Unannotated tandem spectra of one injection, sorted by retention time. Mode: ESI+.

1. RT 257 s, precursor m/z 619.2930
619.301; 100% / 560.164; 26% / 589.273; 12% / 563.229; 3% / 559.147; 3% / 117.006; 2% /
589.290; 2% / 533.235; 1%

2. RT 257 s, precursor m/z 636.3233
619.291; 100% / 589.282; 11% / 636.322; 10% / 619.236; 7%

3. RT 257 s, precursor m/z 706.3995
646.150; 100% / 88.113; 53% / 184.079; 32% / 617.166; 10%

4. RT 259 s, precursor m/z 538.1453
281.051; 100% / 223.064; 98% / 207.032; 57% / 538.143; 41% / 521.116; 37% / 299.060; 18% /
297.082; 14% / 503.105; 8% / 265.018; 4%

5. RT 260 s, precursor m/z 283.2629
283.267; 100% / 114.963; 51% / 102.968; 51% / 237.226; 44% / 219.211; 25% / 223.061; 18% /
135.115; 17% / 222.123; 16% / 227.086; 15% / 171.023; 14% / 67.058; 12% / 209.079; 11% /
109.102; 10% / 98.033; 10% / 57.073; 7% / 181.121; 7% / 223.142; 4% / 83.087; 3% /
81.072; 2%

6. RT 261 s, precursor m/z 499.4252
499.421; 100% / 373.969; 33% / 59.064; 19% / 345.948; 18% / 481.402; 13% / 441.291; 8% /
439.268; 8% / 439.333; 8% / 377.269; 6% / 441.334; 6% / 373.998; 6% / 317.901; 5% /
482.368; 4% / 481.144; 4% / 481.286; 4% / 391.988; 4% / 379.272; 4% / 355.264; 4% /
223.091; 3% / 386.015; 2%

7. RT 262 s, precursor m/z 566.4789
566.472; 100% / 88.113; 36% / 369.349; 7% / 531.402; 6% / 415.288; 5% / 421.359; 5% /
548.379; 5% / 379.358; 5% / 549.396; 4% / 399.288; 3% / 449.358; 3% / 548.364; 3% /
313.272; 3% / 479.368; 3% / 381.322; 3% / 531.482; 2% / 403.373; 2% / 549.413; 2% /
335.261; 2% / 100.117; 2% / 531.373; 2% / 119.086; 2%

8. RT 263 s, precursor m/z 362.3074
362.306; 100% / 345.278; 97% / 201.129; 22% / 241.964; 21% / 241.996; 21% / 327.306; 21% /
107.087; 20% / 345.330; 20% / 327.252; 14% / 189.163; 11% / 136.085; 9% / 119.091; 6% /
229.192; 6% / 95.083; 6% / 161.133; 5% / 133.097; 5% / 121.098; 4%

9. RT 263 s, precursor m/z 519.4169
413.274; 100% / 181.080; 95% / 177.054; 83% / 59.065; 75% / 347.298; 37% / 461.346; 21% /
501.330; 17% / 501.353; 11%

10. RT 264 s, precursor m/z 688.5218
688.512; 100% / 503.311; 9% / 133.089; 5% / 355.262; 5% / 653.463; 3% / 503.285; 3% /
177.110; 3% / 616.156; 2% / 671.485; 2% / 603.420; 2% / 467.362; 2% / 628.398; 1% /
625.419; 1% / 519.367; 1% / 439.343; 1% / 415.257; 1% / 177.095; 1% / 338.351; 1% /
89.062; 1%

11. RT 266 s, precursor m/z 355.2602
338.342; 100% / 355.261; 57% / 321.314; 11% / 303.302; 9%

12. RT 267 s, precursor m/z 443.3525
443.353; 100% / 177.091; 21% / 425.332; 18% / 425.359; 7% / 203.107; 6% / 191.108; 5% /
402.283; 5% / 275.109; 4% / 151.073; 4% / 205.124; 3% / 151.082; 3% / 243.131; 2% /
189.093; 2% / 179.062; 2% / 397.297; 2% / 215.105; 1% / 123.117; 1%

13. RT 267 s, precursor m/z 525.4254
184.071; 100% / 525.433; 85% / 59.064; 35% / 448.305; 26% / 420.356; 25% / 104.108; 17% /
88.110; 12%

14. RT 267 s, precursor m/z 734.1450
616.178; 100% / 638.158; 71% / 734.149; 47% / 674.235; 16% / 521.135; 14% / 594.159; 13% /
674.214; 12%

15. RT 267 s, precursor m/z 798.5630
798.555; 100% / 780.546; 21% / 184.072; 13% / 391.285; 11% / 639.491; 5% / 657.510; 4% /
339.288; 3% / 739.475; 3% / 149.025; 2% / 614.467; 2% / 279.159; 2% / 503.373; 1% /
762.490; 1%

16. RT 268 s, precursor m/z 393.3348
150.027; 100% / 149.023; 100% / 151.029; 67% / 281.166; 33% / 169.039; 22% / 168.038; 17% /
280.158; 17% / 137.095; 17% / 167.033; 14% / 212.920; 8% / 93.071; 8% / 57.085; 7% /
109.100; 7% / 57.073; 5% / 71.087; 4%

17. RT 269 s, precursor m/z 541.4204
541.420; 100% / 524.114; 23% / 524.323; 23% / 373.970; 19% / 59.064; 13% / 239.140; 10% /
224.064; 10% / 223.061; 10% / 284.051; 6% / 59.059; 4%

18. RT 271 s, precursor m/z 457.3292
457.334; 100% / 397.297; 12% / 416.277; 7% / 397.305; 7%

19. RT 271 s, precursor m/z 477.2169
417.158; 100% / 335.177; 59% / 361.095; 41% / 279.114; 32% / 271.205; 20% / 223.052; 18% /
305.034; 18% / 215.143; 13% / 477.217; 6% / 243.174; 5%

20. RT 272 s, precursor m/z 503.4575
503.458; 100% / 485.358; 82% / 323.225; 53% / 485.375; 49% / 59.062; 31% / 88.115; 21%

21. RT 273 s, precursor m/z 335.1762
335.176; 100% / 271.204; 25% / 215.147; 13% / 243.172; 13% / 223.054; 10% / 279.112; 10% /
159.082; 8% / 277.129; 7% / 205.039; 6% / 283.148; 5% / 256.176; 5% / 193.043; 5% /
149.024; 4% / 241.161; 3% / 57.073; 2% / 213.166; 2% / 167.081; 2% / 281.115; 1% /
157.101; 1% / 156.101; 1% / 147.076; 1%

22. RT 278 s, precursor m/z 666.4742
621.310; 100% / 509.185; 12% / 565.246; 10%

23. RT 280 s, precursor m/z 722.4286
621.309; 100% / 722.424; 90% / 102.129; 21% / 509.185; 9% / 565.246; 6%

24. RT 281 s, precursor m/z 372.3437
337.311; 100% / 355.321; 58% / 372.347; 23% / 355.109; 9% / 267.277; 8% / 267.259; 7% /
95.089; 7% / 265.256; 5%

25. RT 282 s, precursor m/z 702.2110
702.209; 100% / 355.070; 78% / 371.101; 70% / 429.087; 51% / 445.120; 43% / 341.017; 37% /
281.052; 26% / 266.998; 18% / 667.176; 15% / 223.062; 15% / 644.298; 12% / 297.083; 10% /
207.033; 6% / 643.299; 5% / 315.093; 4%

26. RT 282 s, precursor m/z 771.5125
771.522; 100% / 337.274; 26% / 184.072; 16% / 339.282; 11% / 335.259; 10% / 185.075; 5% /
151.114; 3% / 363.292; 2% / 339.298; 2% / 311.271; 2% / 496.334; 2%

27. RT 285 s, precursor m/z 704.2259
644.295; 100% / 373.100; 28% / 357.068; 28% / 447.119; 24% / 431.087; 24% / 355.070; 23% /
371.103; 20% / 669.176; 14% / 356.071; 13% / 643.288; 12% / 343.016; 11% / 372.102; 11% /
445.119; 11% / 341.017; 10% / 429.091; 10% / 281.051; 9% / 446.122; 8% / 223.064; 8% /
430.089; 8% / 266.999; 8% / 342.019; 6% / 283.049; 6%

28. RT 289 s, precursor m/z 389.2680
389.266; 100% / 371.256; 76% / 353.250; 52% / 307.241; 12% / 253.196; 10% / 254.199; 9% /
159.116; 8% / 335.232; 8% / 147.117; 8% / 372.320; 6% / 372.225; 6% / 145.100; 6% /
187.145; 5% / 271.204; 5% / 157.103; 4% / 117.068; 4% / 325.251; 4% / 105.069; 3%

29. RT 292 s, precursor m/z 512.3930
327.203; 100% / 435.346; 87% / 419.349; 80% / 495.370; 63% / 407.348; 54% / 417.334; 27% /
375.322; 25% / 449.361; 24% / 391.353; 22% / 133.086; 21% / 389.340; 15% / 381.337; 12% /
177.111; 12% / 495.410; 12% / 89.061; 12% / 125.059; 11% / 421.364; 10% / 379.357; 9% /
283.168; 9% / 335.336; 8% / 141.053; 8% / 495.437; 8%

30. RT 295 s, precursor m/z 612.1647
281.050; 100% / 355.069; 97% / 612.173; 86% / 297.080; 60% / 267.002; 33% / 371.110; 32% /
223.066; 30% / 207.032; 23% / 371.100; 16% / 577.502; 14% / 595.123; 13% / 487.055; 12% /
457.008; 10% / 357.067; 9% / 299.065; 8% / 355.099; 7% / 487.039; 7% / 595.464; 7% /
577.517; 7% / 505.094; 6% / 457.030; 6% / 400.986; 6%

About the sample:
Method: positive mode
Run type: pooled QC
Data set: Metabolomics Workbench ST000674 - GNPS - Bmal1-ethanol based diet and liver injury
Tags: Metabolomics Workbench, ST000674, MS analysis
